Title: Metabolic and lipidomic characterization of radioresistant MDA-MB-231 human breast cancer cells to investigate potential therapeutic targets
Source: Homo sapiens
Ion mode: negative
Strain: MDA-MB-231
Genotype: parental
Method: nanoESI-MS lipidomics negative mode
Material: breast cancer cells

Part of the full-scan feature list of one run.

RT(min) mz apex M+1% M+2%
0.84 534.0 3.9e3 - -
0.84 510.1 3.4e3 - -
0.84 1042.7 2.7e3 - -
0.84 766.5 2.5e3 75 -
0.84 785.0 5.2e3 - -
0.84 590.0 4.3e3 - -
0.84 1070.5 2.7e3 56 -
0.84 883.7 2.6e3 - -
0.84 598.0 2.6e3 - -
0.84 539.3 6.6e3 - -
0.84 560.1 6.2e3 - -
0.84 556.8 4.4e3 - -
0.84 550.2 4.3e3 - -
0.84 784.5 4.1e3 - -
0.84 577.1 3.1e3 - -
0.84 1068.6 3.0e3 - -
0.84 1062.6 2.6e3 - -
0.84 863.6 6.4e3 - -
0.84 567.3 4.5e3 - -
0.84 817.3 2.7e3 - -
0.84 837.5 2.5e3 51 -
0.85 596.2 6.3e3 - -
0.85 590.2 4.7e3 - -
0.85 775.6 3.3e3 - -
0.85 616.5 3.1e3 - -
0.85 569.1 2.7e3 - -
0.85 1038.1 2.5e3 - -
0.85 826.5 2.5e3 - -
0.85 718.6 4.6e3 - -
0.85 632.7 3.5e3 - -
0.85 1013.6 2.6e3 - -
0.85 791.3 2.5e3 - -
0.85 623.1 2.5e3 - -
0.85 783.1 2.4e3 - -
0.85 808.1 6.7e3 - -
0.85 508.9 6.1e3 - -
0.85 566.8 3.8e3 - -
0.85 596.6 3.7e3 - -
0.85 819.4 3.6e3 - -
0.85 614.3 2.8e3 - -
0.85 761.4 6.1e3 - -
0.85 758.4 5.2e3 - -
0.85 612.1 5.2e3 - -
0.85 835.9 4.0e3 - -
0.85 1066.8 3.9e3 - -
0.85 581.9 3.5e3 - -
0.85 862.6 3.3e3 - -
0.85 832.5 3.2e3 - -
0.85 1042.5 3.1e3 - -
0.85 773.5 2.6e3 - -
0.85 511.0 5.6e3 52 -
0.85 809.6 4.5e3 - -
0.85 719.4 3.2e3 - -
0.85 580.6 2.9e3 - -
0.85 1060.8 2.4e3 100 -
0.86 583.0 5.7e3 - -
0.86 592.1 4.3e3 - -
0.86 776.6 3.5e3 - -
0.86 746.5 3.4e3 - -
0.86 1064.3 2.5e3 - -
0.86 557.4 3.5e3 - -
0.86 831.7 3.4e3 - -
0.86 1088.7 2.5e3 - -
0.86 624.3 2.4e3 - -
0.86 538.1 6.4e3 - -
0.86 595.2 6.1e3 - -
0.86 588.8 4.3e3 - -
0.86 1040.3 3.5e3 - -
0.86 1037.7 3.1e3 - -
0.86 606.2 3.0e3 - -
0.86 804.5 2.9e3 - -
0.86 634.0 2.7e3 - -
0.86 635.1 2.7e3 64 -
0.86 1012.4 2.7e3 - -
0.86 1041.8 2.6e3 - -
0.86 637.1 2.5e3 - -
0.86 510.6 4.6e3 - -
0.86 718.8 4.4e3 - -
0.86 810.4 4.1e3 - -
0.86 757.7 3.7e3 - -
0.86 1068.1 3.4e3 - -
0.86 626.3 2.8e3 - -
0.86 610.3 6.4e3 - -
0.86 508.9 6.0e3 - -
0.86 593.7 5.8e3 - -
0.86 759.2 4.8e3 - -
0.86 606.7 4.6e3 - -
0.86 790.7 3.7e3 79 -
0.86 1065.7 3.2e3 - -
0.86 600.1 2.8e3 - -
0.86 549.0 2.7e3 - -
0.87 588.2 5.8e3 - -
0.87 538.4 4.0e3 - -
0.87 640.0 3.4e3 - -
0.87 508.5 3.4e3 - -
0.87 1012.7 2.9e3 - -
0.87 884.5 2.4e3 - -
0.87 595.9 4.5e3 - -
0.87 774.6 3.6e3 - -
0.87 862.6 3.4e3 - -
